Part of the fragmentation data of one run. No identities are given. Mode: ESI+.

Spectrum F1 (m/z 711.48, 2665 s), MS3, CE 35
694.530 (136), 693.472 (34), 684.533 (40), 683.510 (999), 676.612 (19), 669.313 (16), 667.562 (43), 666.498 (66), 652.414 (13), 597.495 (17), 555.401 (12), 548.532 (18), 467.504 (25), 428.622 (15), 410.356 (87), 382.445 (15), 336.386 (24)

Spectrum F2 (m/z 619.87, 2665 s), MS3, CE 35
610.222 (246), 605.236 (65), 596.442 (49), 595.656 (60), 594.196 (164), 592.778 (48), 590.079 (81), 588.024 (61), 587.255 (218), 586.632 (999), 582.068 (315), 580.818 (268), 577.331 (42), 575.961 (110), 570.850 (61), 565.477 (245), 563.199 (63), 559.335 (46), 557.094 (130), 539.538 (47), 533.124 (49), 527.615 (48), 519.375 (40), 502.572 (54), 445.173 (56), 428.789 (47), 261.020 (53), 233.110 (50)

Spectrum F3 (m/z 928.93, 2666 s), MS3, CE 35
919.815 (791), 915.172 (999), 914.565 (604), 911.385 (385), 906.567 (360), 893.552 (195), 889.631 (240), 888.508 (298), 879.857 (656), 879.092 (539), 872.081 (540), 870.277 (289), 865.398 (238), 863.712 (564), 843.861 (378), 829.206 (354), 819.827 (237), 815.266 (334), 799.468 (360), 798.827 (856), 790.278 (338), 789.609 (253), 780.208 (227), 675.530 (194), 640.496 (214), 559.318 (197), 484.182 (274), 394.504 (263)

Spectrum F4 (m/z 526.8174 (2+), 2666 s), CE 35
922.602 (12), 921.626 (31), 808.650 (11), 799.699 (44), 712.533 (82), 711.491 (434), 643.388 (26), 518.026 (85), 504.620 (12), 503.885 (27), 462.614 (16), 461.487 (999), 452.563 (16), 448.343 (10), 447.464 (272), 411.825 (11), 410.420 (21), 404.952 (188), 343.383 (13), 342.250 (116), 254.140 (11), 211.094 (38)

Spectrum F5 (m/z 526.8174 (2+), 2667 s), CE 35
922.677 (21), 921.598 (36), 799.561 (21), 713.560 (12), 712.486 (112), 711.493 (326), 643.427 (20), 518.008 (94), 504.130 (34), 462.478 (33), 461.504 (999), 452.609 (15), 448.035 (77), 447.367 (172), 411.536 (12), 410.328 (26), 405.007 (137), 390.921 (11), 343.277 (11), 342.269 (96), 211.069 (35)

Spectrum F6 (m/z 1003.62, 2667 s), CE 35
991.906 (58), 985.418 (98), 977.852 (83), 976.429 (81), 972.357 (66), 962.109 (100), 959.504 (53), 958.706 (49), 956.269 (52), 938.313 (999), 931.981 (284), 931.367 (458), 920.158 (50), 898.354 (100), 887.775 (120), 884.204 (56), 873.963 (80), 855.185 (78), 851.908 (77), 849.737 (100), 844.481 (139), 819.909 (42), 803.617 (76), 802.181 (74), 795.796 (81), 595.814 (54), 583.398 (132), 555.640 (44)

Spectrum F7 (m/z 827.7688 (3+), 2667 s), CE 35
1996.651 (117), 1988.493 (120), 1986.439 (125), 1982.796 (260), 1975.694 (270), 1957.988 (143), 1926.582 (126), 1920.008 (114), 1887.090 (200), 1166.845 (106), 1133.150 (105), 1132.366 (780), 1076.659 (179), 1075.896 (583), 840.681 (104), 816.088 (306), 812.734 (241), 784.392 (999), 778.323 (397), 774.924 (104), 755.390 (704), 749.277 (145), 748.143 (360), 734.917 (235), 717.656 (301), 711.713 (872), 682.643 (172), 678.518 (106)

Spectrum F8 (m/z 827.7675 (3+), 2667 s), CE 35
1995.133 (101), 1988.081 (146), 1980.584 (306), 1972.136 (199), 1965.523 (143), 1133.351 (214), 1132.414 (796), 1076.853 (269), 1075.929 (607), 1066.862 (108), 840.581 (141), 815.993 (230), 812.823 (246), 807.751 (100), 784.497 (999), 778.614 (231), 755.888 (328), 755.246 (605), 748.142 (345), 735.649 (187), 734.976 (147), 717.832 (233), 716.596 (140), 711.681 (626), 708.299 (110), 706.344 (125), 682.716 (97), 678.702 (133)

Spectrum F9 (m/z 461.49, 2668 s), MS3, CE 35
452.417 (82), 448.718 (15), 447.491 (999), 412.851 (22), 411.817 (49), 410.631 (12), 404.925 (309), 384.579 (38), 339.295 (14), 310.797 (28), 302.102 (27), 225.917 (11), 211.054 (18)

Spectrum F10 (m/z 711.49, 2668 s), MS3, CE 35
695.378 (19), 694.366 (120), 693.557 (38), 684.544 (26), 683.505 (999), 676.097 (15), 667.649 (75), 666.546 (134), 665.683 (16), 651.094 (14), 555.191 (40), 548.579 (11), 513.592 (11), 512.214 (11), 450.467 (16), 441.307 (13), 439.454 (13), 413.577 (16), 410.248 (78), 393.377 (26)

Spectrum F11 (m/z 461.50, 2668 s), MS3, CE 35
452.454 (87), 448.803 (41), 447.494 (999), 412.772 (36), 411.793 (72), 410.261 (21), 404.935 (390), 397.040 (13), 391.392 (13), 390.664 (12), 388.134 (15), 384.240 (25), 376.342 (17), 356.542 (18), 339.168 (11), 302.177 (34), 225.984 (15), 211.110 (41), 183.057 (12), 154.940 (11)

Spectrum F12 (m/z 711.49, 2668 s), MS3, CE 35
695.506 (51), 694.520 (176), 693.660 (50), 684.557 (68), 683.521 (999), 676.448 (19), 667.461 (76), 666.466 (121), 651.558 (11), 650.275 (12), 611.489 (11), 609.389 (11), 597.217 (10), 564.608 (14), 555.056 (11), 548.590 (24), 450.436 (13), 430.634 (12), 428.512 (15), 410.369 (81), 393.466 (11), 368.621 (24), 336.329 (14), 331.795 (11), 330.231 (11)

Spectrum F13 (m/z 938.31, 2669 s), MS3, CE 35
908.762 (184), 872.646 (999), 714.348 (268), 622.087 (307), 473.673 (332), 415.397 (225)

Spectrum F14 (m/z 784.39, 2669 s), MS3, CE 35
774.948 (384), 769.112 (27), 751.796 (56), 746.762 (115), 737.774 (74), 735.947 (76), 735.192 (999), 730.704 (125), 726.858 (33), 726.077 (62), 714.549 (418), 709.506 (25), 708.604 (32), 691.715 (160), 685.939 (50), 685.000 (44), 682.659 (41), 674.609 (33), 673.419 (106), 658.498 (117), 634.832 (65), 582.270 (164), 558.593 (31), 545.524 (55), 510.326 (49), 508.546 (29), 363.118 (26), 333.084 (46)

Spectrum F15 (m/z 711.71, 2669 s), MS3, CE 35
703.149 (120), 702.396 (852), 699.678 (245), 696.216 (152), 678.842 (136), 674.240 (153), 673.186 (315), 668.855 (101), 665.070 (245), 664.244 (287), 663.132 (123), 662.339 (505), 659.072 (469), 656.364 (426), 655.465 (62), 641.907 (999), 636.241 (312), 635.439 (259), 632.488 (117), 628.106 (80), 619.036 (67), 611.830 (193), 586.117 (165), 534.541 (152), 533.109 (72), 445.336 (143), 392.599 (152), 295.128 (46)

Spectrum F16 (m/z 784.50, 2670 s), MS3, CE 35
774.939 (651), 770.277 (126), 769.446 (743), 756.188 (166), 748.264 (250), 747.126 (464), 740.959 (433), 739.621 (164), 736.902 (127), 735.749 (419), 734.991 (839), 731.455 (147), 729.533 (212), 725.629 (340), 714.486 (999), 709.019 (224), 705.367 (253), 702.019 (178), 691.814 (982), 677.486 (243), 675.744 (144), 671.757 (121), 667.668 (125), 647.692 (121), 573.609 (224), 533.566 (132), 532.918 (145), 527.423 (162)

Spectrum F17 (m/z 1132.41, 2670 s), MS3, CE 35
1123.039 (269), 1118.494 (427), 1110.300 (338), 1109.306 (544), 1100.865 (526), 1088.559 (298), 1077.203 (380), 1076.465 (576), 1074.816 (248), 1069.102 (206), 1068.321 (263), 1027.120 (386), 1018.853 (408), 996.102 (263), 994.530 (269), 990.103 (381), 971.702 (445), 953.691 (589), 949.005 (999), 935.735 (618), 925.559 (208), 918.652 (729), 846.193 (217), 763.930 (260), 691.093 (589), 626.956 (278), 582.931 (201), 365.018 (226)

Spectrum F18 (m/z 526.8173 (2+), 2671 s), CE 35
922.751 (14), 921.605 (46), 800.654 (14), 799.582 (36), 779.525 (14), 712.492 (87), 711.473 (415), 643.362 (27), 518.021 (110), 504.099 (40), 462.820 (14), 461.470 (999), 452.554 (12), 447.479 (250), 411.905 (18), 410.296 (28), 404.894 (135), 342.281 (109), 211.030 (27), 183.106 (14)

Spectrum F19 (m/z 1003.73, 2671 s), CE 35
987.957 (101), 985.660 (97), 983.548 (80), 980.181 (99), 970.277 (196), 965.325 (93), 964.303 (120), 958.609 (101), 938.671 (320), 938.052 (999), 933.815 (102), 931.649 (615), 931.043 (315), 924.988 (139), 920.180 (93), 906.546 (76), 905.803 (98), 899.251 (99), 881.663 (204), 874.720 (95), 871.051 (78), 845.176 (157), 844.276 (184), 796.318 (88), 795.623 (137), 756.731 (93), 751.387 (92), 588.601 (156)

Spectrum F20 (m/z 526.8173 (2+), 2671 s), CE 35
922.603 (21), 921.651 (39), 824.666 (10), 799.631 (15), 712.509 (140), 711.492 (328), 668.427 (11), 643.418 (22), 620.551 (10), 518.482 (38), 517.856 (67), 504.023 (14), 462.483 (37), 461.498 (999), 452.431 (26), 447.508 (234), 410.420 (33), 405.008 (144), 343.279 (17), 342.309 (111), 211.054 (35), 183.159 (12)

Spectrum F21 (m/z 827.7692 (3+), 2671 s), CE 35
1998.119 (186), 1996.441 (167), 1995.318 (89), 1993.294 (92), 1988.745 (78), 1969.207 (80), 1959.362 (116), 1951.445 (95), 1925.992 (157), 1132.575 (713), 1076.758 (108), 1075.874 (606), 1066.913 (84), 987.532 (72), 982.608 (74), 840.531 (86), 816.038 (155), 813.009 (108), 784.483 (999), 778.297 (212), 755.285 (562), 748.083 (281), 735.125 (89), 717.809 (110), 717.062 (138), 711.755 (538), 706.339 (107), 682.702 (81)

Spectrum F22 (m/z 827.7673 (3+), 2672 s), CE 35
1999.348 (83), 1987.141 (89), 1986.086 (107), 1967.184 (125), 1966.172 (211), 1883.365 (109), 1133.334 (138), 1132.467 (709), 1102.402 (72), 1076.679 (245), 1075.898 (490), 1066.756 (92), 1026.293 (80), 816.144 (337), 813.660 (133), 812.765 (172), 784.396 (999), 778.438 (307), 755.456 (764), 748.608 (120), 747.907 (159), 735.146 (176), 717.732 (348), 716.781 (98), 711.707 (579), 708.561 (106), 683.021 (83), 678.765 (96)

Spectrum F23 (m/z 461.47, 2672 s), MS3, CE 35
452.962 (32), 452.340 (38), 448.326 (12), 447.457 (999), 433.095 (14), 418.889 (14), 412.736 (22), 411.765 (69), 410.357 (37), 405.514 (48), 404.797 (326), 399.206 (13), 391.097 (13), 390.128 (12), 387.583 (14), 384.433 (13), 356.151 (14), 327.815 (11), 310.838 (13), 302.141 (11), 226.068 (11), 211.099 (26)

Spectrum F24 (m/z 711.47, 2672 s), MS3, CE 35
695.414 (28), 694.487 (191), 693.325 (38), 684.468 (14), 683.572 (999), 676.415 (33), 667.665 (57), 666.507 (168), 651.618 (15), 650.542 (18), 608.332 (14), 563.600 (21), 555.454 (25), 548.583 (23), 512.369 (20), 467.434 (14), 410.380 (86), 382.378 (16), 336.391 (12), 254.178 (12), 201.650 (18)

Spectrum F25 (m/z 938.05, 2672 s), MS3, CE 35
925.495 (210), 911.665 (85), 885.538 (85), 875.213 (264), 858.492 (999), 855.000 (259), 853.668 (141), 852.243 (60), 820.878 (85), 796.682 (114), 755.740 (130), 754.016 (176), 746.788 (353), 705.969 (55), 583.554 (55), 518.330 (177), 387.998 (55), 358.386 (135)

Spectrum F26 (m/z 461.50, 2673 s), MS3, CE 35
452.988 (21), 452.347 (71), 448.602 (18), 447.537 (999), 439.415 (16), 438.718 (25), 415.512 (15), 411.903 (61), 410.374 (27), 404.920 (288), 384.910 (16), 384.199 (15), 376.215 (10), 364.117 (13), 339.338 (12), 311.156 (14), 302.172 (35), 268.263 (12), 245.140 (13), 226.050 (11), 210.954 (25), 183.084 (19)

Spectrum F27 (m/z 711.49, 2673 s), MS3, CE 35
695.491 (42), 694.442 (111), 693.685 (38), 684.578 (50), 683.537 (999), 676.667 (27), 669.618 (12), 667.756 (39), 666.724 (84), 666.069 (32), 650.496 (36), 649.432 (22), 625.646 (12), 612.414 (14), 611.419 (18), 594.646 (12), 564.739 (13), 563.642 (22), 555.300 (25), 512.486 (25), 467.411 (25), 456.503 (12), 410.430 (100), 393.114 (13), 382.480 (19), 368.488 (13), 336.177 (13), 234.239 (12)

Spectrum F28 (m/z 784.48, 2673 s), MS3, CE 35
775.020 (760), 770.864 (59), 768.887 (231), 751.651 (80), 748.535 (51), 747.401 (82), 746.465 (506), 739.068 (70), 735.390 (949), 729.347 (213), 720.283 (61), 717.607 (56), 714.894 (318), 714.236 (999), 709.424 (129), 692.369 (55), 691.507 (481), 685.924 (191), 682.533 (298), 676.784 (105), 670.414 (97), 653.400 (70), 647.884 (58), 485.366 (69), 475.185 (137), 472.249 (152), 314.859 (89), 278.027 (61)

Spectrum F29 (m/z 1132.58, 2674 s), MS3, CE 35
1123.780 (757), 1118.193 (261), 1115.858 (265), 1114.685 (779), 1110.773 (485), 1110.068 (999), 1108.495 (251), 1073.699 (198), 1062.170 (719), 1061.416 (727), 1058.630 (246), 1037.513 (303), 1026.687 (366), 1018.283 (291), 1011.180 (420), 998.253 (566), 984.700 (541), 984.055 (252), 969.574 (266), 959.541 (157), 934.751 (488), 891.359 (157), 868.589 (165), 820.620 (168), 804.558 (384), 699.958 (167), 699.340 (245), 587.176 (182)

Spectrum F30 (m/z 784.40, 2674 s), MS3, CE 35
769.591 (133), 768.821 (83), 759.243 (82), 746.643 (402), 740.643 (89), 737.883 (111), 735.350 (999), 714.380 (662), 709.938 (50), 708.200 (35), 704.553 (67), 699.816 (170), 697.311 (84), 692.202 (264), 691.374 (393), 685.407 (285), 682.129 (132), 677.262 (78), 673.642 (43), 671.670 (50), 661.771 (45), 659.027 (104), 623.349 (115), 554.188 (128), 553.450 (42), 532.992 (61), 496.616 (33), 485.524 (99)

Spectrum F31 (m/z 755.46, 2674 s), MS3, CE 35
746.128 (280), 743.530 (55), 740.436 (49), 736.636 (33), 718.386 (226), 717.766 (224), 711.803 (52), 706.618 (78), 699.558 (56), 696.592 (77), 686.113 (36), 685.338 (999), 683.711 (38), 673.628 (115), 666.212 (230), 662.559 (210), 633.166 (35), 591.929 (59), 586.937 (41), 582.439 (181), 573.414 (95), 545.469 (48), 530.456 (64), 526.737 (40), 476.545 (59), 395.363 (36), 363.263 (45), 333.162 (42)

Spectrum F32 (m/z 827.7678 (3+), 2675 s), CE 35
1997.574 (119), 1996.507 (78), 1987.466 (326), 1983.919 (182), 1981.266 (119), 1978.753 (121), 1944.021 (71), 1936.739 (159), 1888.366 (77), 1132.474 (674), 1076.175 (294), 1075.572 (222), 1067.360 (87), 1026.509 (110), 815.923 (236), 812.717 (173), 807.699 (85), 784.354 (999), 778.618 (176), 777.980 (99), 756.028 (105), 755.358 (397), 748.121 (270), 717.597 (281), 711.596 (405), 706.224 (72), 678.647 (91), 485.489 (85)

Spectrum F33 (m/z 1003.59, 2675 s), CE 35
988.338 (999), 980.202 (106), 979.324 (250), 976.531 (174), 970.324 (167), 967.566 (105), 963.571 (244), 962.882 (197), 961.251 (169), 939.023 (122), 938.130 (906), 933.867 (219), 931.377 (458), 928.899 (178), 903.532 (115), 887.710 (410), 881.455 (210), 860.088 (102), 858.223 (113), 856.737 (212), 846.065 (308), 844.536 (162), 819.313 (157), 790.006 (111), 755.847 (154), 746.700 (109), 653.989 (106), 610.870 (122)

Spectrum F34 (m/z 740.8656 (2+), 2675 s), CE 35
1220.758 (67), 1219.286 (28), 1218.582 (793), 1200.640 (645), 1089.551 (103), 1071.500 (87), 976.617 (576), 958.434 (73), 893.572 (56), 875.481 (186), 855.276 (27), 751.387 (31), 714.379 (113), 712.252 (32), 693.754 (27), 676.911 (40), 658.210 (52), 613.762 (35), 612.260 (27), 610.902 (999), 609.948 (32), 588.440 (201), 528.491 (57), 505.262 (72), 487.092 (91), 459.000 (39), 392.251 (64), 263.103 (230)

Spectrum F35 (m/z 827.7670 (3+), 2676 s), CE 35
1992.969 (117), 1991.193 (468), 1988.417 (325), 1986.952 (231), 1985.664 (271), 1973.414 (218), 1133.131 (404), 1132.369 (545), 1076.347 (551), 1075.616 (255), 1066.806 (145), 1026.492 (119), 816.142 (232), 812.887 (270), 784.418 (999), 778.675 (312), 778.044 (164), 755.958 (178), 755.354 (707), 749.020 (113), 748.149 (307), 735.218 (117), 717.685 (340), 716.673 (111), 712.281 (193), 711.514 (460), 682.613 (105), 485.579 (131)

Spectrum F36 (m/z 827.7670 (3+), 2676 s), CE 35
1983.267 (88), 1972.974 (169), 1960.444 (136), 1919.697 (120), 1913.066 (87), 1132.321 (734), 1075.789 (642), 1067.194 (91), 987.573 (97), 982.574 (96), 840.538 (157), 815.873 (107), 812.747 (246), 807.623 (110), 784.302 (999), 778.255 (213), 774.897 (80), 755.230 (651), 747.971 (261), 735.153 (122), 717.639 (261), 716.427 (106), 711.520 (495), 708.130 (80), 705.901 (101), 684.442 (89), 682.682 (117), 678.539 (88)

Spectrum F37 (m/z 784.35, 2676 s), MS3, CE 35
775.481 (123), 769.198 (91), 766.351 (69), 751.536 (73), 740.858 (60), 739.538 (73), 736.079 (46), 735.472 (170), 734.816 (745), 725.680 (43), 714.364 (999), 709.401 (56), 707.422 (57), 706.161 (153), 704.579 (50), 691.364 (155), 685.864 (81), 683.001 (119), 681.905 (73), 676.608 (48), 673.443 (124), 672.608 (135), 671.233 (141), 629.113 (50), 591.870 (100), 588.344 (78), 583.529 (66), 296.284 (60)

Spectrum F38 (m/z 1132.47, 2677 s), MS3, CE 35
1118.837 (882), 1114.682 (262), 1110.104 (428), 1109.369 (187), 1083.910 (221), 1076.360 (507), 1068.161 (277), 1066.805 (295), 1059.152 (218), 1049.867 (238), 1027.426 (999), 1018.481 (340), 1017.331 (367), 1010.736 (567), 1004.547 (182), 997.142 (355), 971.894 (537), 953.747 (241), 934.701 (352), 921.491 (141), 874.528 (139), 870.613 (205), 862.383 (216), 747.381 (384), 655.270 (192), 646.657 (156), 604.454 (150), 562.471 (223)

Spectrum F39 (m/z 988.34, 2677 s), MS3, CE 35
967.190 (999), 688.528 (569)

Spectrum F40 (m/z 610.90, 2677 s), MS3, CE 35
602.066 (335), 588.385 (357), 562.448 (200), 489.020 (274), 479.815 (423), 392.408 (694), 388.064 (160), 326.040 (463), 263.336 (999), 245.148 (937)

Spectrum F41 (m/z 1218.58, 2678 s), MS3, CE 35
1200.610 (999), 1190.528 (80), 1172.500 (45), 1055.677 (213), 1022.674 (46), 974.571 (631), 958.645 (781), 940.746 (60), 873.623 (54), 859.899 (108), 857.632 (27), 830.344 (86), 825.652 (62), 774.643 (112), 764.267 (39), 760.421 (50), 725.586 (102), 714.336 (895), 696.701 (123), 663.216 (95), 621.313 (39), 617.389 (55), 599.834 (192), 581.274 (42), 568.217 (56), 504.234 (84), 450.601 (48), 426.099 (79)

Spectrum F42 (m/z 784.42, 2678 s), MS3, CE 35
769.390 (52), 752.000 (150), 746.937 (417), 741.291 (83), 736.121 (64), 735.279 (999), 734.578 (53), 731.968 (62), 726.350 (86), 723.457 (61), 714.893 (187), 714.087 (318), 709.554 (54), 708.659 (104), 704.958 (111), 702.046 (59), 699.308 (65), 692.600 (85), 685.666 (151), 676.096 (90), 674.227 (51), 673.526 (62), 662.672 (130), 658.821 (123), 591.571 (58), 582.813 (66), 574.179 (71), 556.745 (51)

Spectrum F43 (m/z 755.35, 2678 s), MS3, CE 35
745.995 (833), 744.801 (225), 740.444 (62), 739.456 (90), 717.908 (173), 711.640 (478), 707.143 (77), 706.446 (478), 701.495 (70), 685.827 (597), 685.203 (999), 673.397 (353), 670.271 (120), 649.085 (201), 582.333 (172), 542.051 (166), 486.438 (210), 295.308 (38)

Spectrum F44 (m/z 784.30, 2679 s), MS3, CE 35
774.929 (301), 769.192 (147), 752.339 (75), 747.669 (66), 746.578 (634), 740.947 (110), 737.063 (142), 735.338 (556), 725.065 (66), 720.312 (74), 714.177 (999), 691.608 (198), 685.590 (41), 679.824 (80), 673.492 (195), 664.739 (178), 658.362 (98), 655.499 (46), 647.833 (34), 643.392 (134), 614.553 (59), 585.420 (38), 582.448 (35), 532.786 (208), 528.859 (75), 485.284 (60), 359.282 (65), 323.308 (69)

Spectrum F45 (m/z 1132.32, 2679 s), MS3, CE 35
1118.732 (999), 1115.420 (214), 1114.591 (128), 1109.178 (394), 1083.660 (182), 1081.733 (133), 1075.771 (420), 1067.089 (181), 1041.653 (157), 1033.627 (506), 1027.781 (466), 1027.163 (184), 1020.056 (296), 1018.700 (249), 993.543 (133), 989.048 (153), 969.509 (177), 963.169 (649), 962.082 (151), 942.237 (178), 927.296 (423), 918.414 (177), 872.508 (127), 855.632 (116), 837.022 (141), 822.552 (154), 796.177 (236), 366.982 (176)

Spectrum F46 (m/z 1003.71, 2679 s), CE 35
991.470 (118), 985.089 (82), 980.107 (94), 979.283 (165), 962.797 (219), 938.002 (999), 933.676 (85), 931.199 (284), 925.553 (99), 881.112 (197), 875.208 (112), 873.755 (366), 859.729 (72), 852.227 (157), 845.163 (77), 844.297 (76), 839.222 (239), 819.840 (75), 805.556 (223), 795.983 (96), 756.485 (100), 755.367 (60), 746.649 (81), 681.060 (109), 588.016 (72), 570.339 (64), 461.247 (69), 455.346 (157)

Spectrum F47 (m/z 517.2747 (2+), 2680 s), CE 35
902.534 (37), 803.523 (43), 785.421 (63), 716.349 (74), 640.493 (58), 508.323 (49), 499.523 (15), 458.896 (12), 451.746 (699), 444.630 (11), 443.656 (20), 442.666 (999), 437.680 (46), 428.711 (11), 402.353 (16), 394.222 (40), 393.242 (56), 318.132 (28)

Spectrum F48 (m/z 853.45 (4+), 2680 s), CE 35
1999.951 (170), 1998.609 (80), 1996.081 (47), 1995.172 (88), 1994.243 (57), 1992.198 (85), 1988.702 (48), 1986.031 (815), 1982.325 (74), 1977.767 (45), 1972.766 (319), 1968.900 (113), 1944.995 (169), 1939.922 (55), 1930.053 (186), 1919.852 (59), 1918.507 (108), 1914.783 (42), 1859.076 (89), 1842.923 (57), 1837.266 (55), 1817.958 (40), 1056.450 (75), 1023.987 (999), 975.096 (196), 794.636 (88), 792.566 (35), 341.270 (56)

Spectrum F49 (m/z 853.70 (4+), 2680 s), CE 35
1999.452 (16), 1998.691 (129), 1984.248 (32), 1983.357 (12), 1981.250 (19), 1972.156 (11), 1969.177 (56), 1959.729 (12), 1956.090 (10), 1954.896 (10), 1933.621 (18), 1919.013 (35), 1056.588 (65), 1029.537 (13), 1025.246 (14), 1024.148 (999), 1018.328 (22), 1014.872 (13), 975.085 (92), 969.281 (10), 931.520 (28), 800.039 (12), 794.661 (47), 341.266 (48)

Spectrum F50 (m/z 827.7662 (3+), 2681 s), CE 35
1988.942 (92), 1986.451 (115), 1976.517 (240), 1956.014 (291), 1955.159 (469), 1952.661 (122), 1922.978 (114), 1915.191 (400), 1132.812 (235), 1132.101 (690), 1076.386 (167), 1075.665 (720), 1026.005 (95), 987.548 (150), 840.541 (182), 816.011 (275), 813.032 (117), 807.239 (127), 784.362 (999), 778.257 (291), 755.289 (466), 747.999 (437), 735.210 (145), 717.603 (251), 716.505 (186), 711.488 (629), 678.540 (110), 485.252 (101)

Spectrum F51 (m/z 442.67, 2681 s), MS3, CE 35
434.072 (49), 428.883 (65), 420.333 (14), 415.200 (25), 394.048 (25), 393.235 (999), 387.159 (48), 385.661 (16), 384.845 (18), 378.757 (34), 369.446 (57), 358.709 (75), 343.934 (13), 323.229 (36), 294.989 (11)

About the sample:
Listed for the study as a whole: food metagenome, blank sample
MS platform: LTQ-FT (Thermo Fisher Scientific)
Run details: organism: food metagenome; food: Yogurt
Data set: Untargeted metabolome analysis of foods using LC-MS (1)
